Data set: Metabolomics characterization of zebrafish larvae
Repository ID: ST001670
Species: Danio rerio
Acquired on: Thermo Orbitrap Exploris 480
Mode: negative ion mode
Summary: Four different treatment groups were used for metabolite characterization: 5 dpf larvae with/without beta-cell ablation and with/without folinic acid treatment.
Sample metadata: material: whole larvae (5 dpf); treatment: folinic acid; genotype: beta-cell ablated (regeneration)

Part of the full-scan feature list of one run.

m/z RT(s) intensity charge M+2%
277.007 228 6.9e4 - -
590.258 228 6.8e4 - -
492.346 228 6.7e4 - -
132.868 229 1.1e5 - -
134.865 229 7.7e4 - -
153.004 229 6.1e4 - -
72.943 230 1.6e5 - -
140.976 230 1.2e5 - -
659.057 230 1.1e5 - -
94.991 230 8.3e4 - -
99.926 230 6.7e4 - -
70.946 230 1.4e5 - -
87.973 230 6.2e4 - -
233.030 231 4.7e5 - -
85.030 231 4.1e5 - -
158.939 231 3.5e5 - -
208.935 231 2.8e5 - -
241.030 231 2.2e5 - -
210.932 231 1.4e5 - -
586.366 231 1.2e5 1 46
195.976 231 1.1e5 - -
256.013 231 9.8e4 - -
193.979 231 8.8e4 - -
588.260 231 6.9e4 - -
289.087 231 6.0e4 - -
197.973 231 5.7e4 - -
371.105 231 5.5e4 - -
92.928 232 5.1e5 - -
506.325 232 4.6e5 1 -
166.018 232 2.3e5 - -
223.001 232 2.1e5 - -
479.297 232 1.5e5 - -
142.973 232 1.3e5 - -
498.262 232 9.6e4 - -
516.286 232 8.8e4 - -
177.860 232 8.6e4 - -
190.039 232 7.6e4 - -
195.044 232 6.6e4 - -
108.902 232 6.4e4 - -
518.284 232 5.6e4 - -
541.333 232 5.6e4 - -
124.991 232 3.9e5 - -
286.003 232 1.6e5 - -
217.028 232 9.1e4 - -
259.057 232 8.2e4 - -
132.946 232 7.8e4 - -
176.859 232 7.8e4 - -
178.859 232 6.8e4 - -
329.054 232 6.2e4 - -
810.501 233 9.2e4 - -
102.010 234 1.8e5 - -
492.310 234 7.0e4 - -
478.294 235 5.9e5 - -
332.045 235 3.2e5 1 -
494.325 235 2.1e5 - -
294.082 235 1.8e5 - -
516.323 235 1.6e5 1 33
183.056 235 1.2e5 - -
300.040 235 1.1e5 - -
343.072 235 1.0e5 - -
177.023 235 9.4e4 - -
291.018 235 8.0e4 - -
167.035 235 7.8e4 - -
254.045 235 7.5e4 - -
502.271 235 7.4e4 - -
241.012 235 6.7e4 - -
291.065 235 6.1e4 - -
640.411 235 6.0e4 - -
538.268 235 6.0e4 - -
182.862 235 5.9e4 - -
808.492 236 5.6e5 1 -
278.090 236 4.8e5 - -
466.294 236 3.0e5 1 -
256.988 236 2.8e5 - -
186.114 236 2.6e5 - -
141.019 236 2.6e5 - -
232.048 236 1.6e5 - -
277.060 236 1.4e5 - -
476.278 236 1.1e5 - -
205.035 236 1.1e5 - -
112.999 236 1.1e5 - -
176.028 236 7.9e4 - -
224.999 236 7.2e4 - -
523.352 236 6.4e4 - -
234.034 236 5.7e4 - -
258.054 237 5.8e5 - -
116.929 237 5.7e5 - -
137.036 237 4.9e5 1 -
152.002 237 4.1e5 - -
290.062 237 3.6e5 - -
173.004 237 2.9e5 - -
356.099 237 2.7e5 1 -
260.051 237 2.4e5 - -
441.081 237 2.3e5 1 28
199.011 237 2.0e5 - -
251.081 237 1.3e5 - -
87.020 237 1.3e5 - -
461.114 237 7.9e4 - -
173.046 237 7.3e4 - -
183.016 237 7.3e4 - -
352.013 237 6.9e4 - -
495.329 237 6.2e4 - -
617.273 237 6.0e4 - -
135.895 238 3.4e5 - -
130.957 238 2.8e5 - -
277.096 238 2.5e5 1 54
508.341 238 2.3e5 1 -
111.020 238 2.3e5 - -
374.222 238 1.5e5 - -
289.068 238 1.5e5 - -
192.067 238 1.4e5 - -
137.892 238 1.4e5 - -
273.128 238 1.3e5 - -
243.028 238 1.2e5 - -
222.089 238 1.1e5 - -
237.017 238 1.1e5 - -
470.130 238 9.2e4 - -
224.082 238 9.1e4 - -
222.063 238 7.9e4 - -
210.077 238 7.4e4 - -
208.061 238 7.2e4 - -
182.004 238 6.6e4 - -
201.077 238 6.3e4 - -
405.104 238 6.3e4 - -
212.066 238 6.2e4 - -
171.831 238 6.0e4 - -
88.004 238 4.0e5 - -
116.024 238 1.9e5 - -
138.067 238 1.6e5 - -
255.028 239 3.9e5 - -
117.056 239 3.8e5 - -
487.306 239 3.4e5 1 27
162.023 239 1.8e5 - -
475.172 239 5.8e4 - -
154.026 240 3.8e5 - -
210.044 240 2.0e5 - -
153.869 240 1.7e5 - -
373.078 240 1.7e5 - -
155.866 240 1.3e5 - -
443.168 240 7.6e4 - -
165.099 240 7.3e4 - -
505.183 240 5.9e4 - -
152.047 240 5.5e4 - -
280.036 241 1.0e5 - -
341.052 241 7.9e4 - -
115.040 243 1.7e5 - -
166.103 243 5.7e5 - -
829.608 243 1.0e5 - -
158.082 243 9.1e4 - -
117.056 244 4.7e5 - -
893.545 244 2.8e5 1 -
168.037 244 8.5e4 - -
153.086 245 3.9e5 - -
166.051 245 3.0e5 - -
85.030 245 2.6e5 - -
896.544 246 1.3e5 1 -
88.004 247 4.1e5 - -
102.957 247 6.8e4 - -
202.066 247 5.7e4 - -
105.038 248 1.1e5 - -
85.004 249 4.9e5 - -
193.086 249 2.9e5 - -
159.030 249 1.4e5 - -
172.958 250 8.2e4 - -
187.072 250 6.6e4 - -
101.024 251 3.2e5 - -
131.010 251 1.2e5 - -
202.091 251 5.6e4 - -
119.017 251 5.5e4 - -
116.929 251 5.4e5 - -
274.068 251 5.8e4 - -
259.130 251 5.7e4 - -
277.086 252 1.2e5 - -
137.987 252 9.2e4 - -
263.044 252 7.6e4 - -
239.060 252 7.6e4 - -
869.545 252 6.7e4 1 -
85.004 253 5.8e5 - -
109.986 255 1.0e5 - -
165.041 256 2.2e5 - -
219.051 256 2.1e5 - -
201.040 256 2.1e5 - -
257.025 256 1.3e5 - -
187.061 256 6.7e4 - -
247.046 256 5.5e4 - -
171.030 258 8.8e4 - -
95.025 259 2.6e5 - -
116.929 260 5.3e5 - -
115.015 260 9.7e4 - -
128.010 260 7.2e4 - -
202.091 260 5.7e4 - -
201.027 260 2.4e5 - -
158.021 260 1.3e5 - -
244.046 260 8.9e4 - -
313.079 260 8.0e4 - -
354.040 260 5.6e4 - -
88.004 261 4.2e5 - -
201.113 261 3.2e5 - -
294.067 261 1.7e5 - -
234.051 261 1.3e5 - -
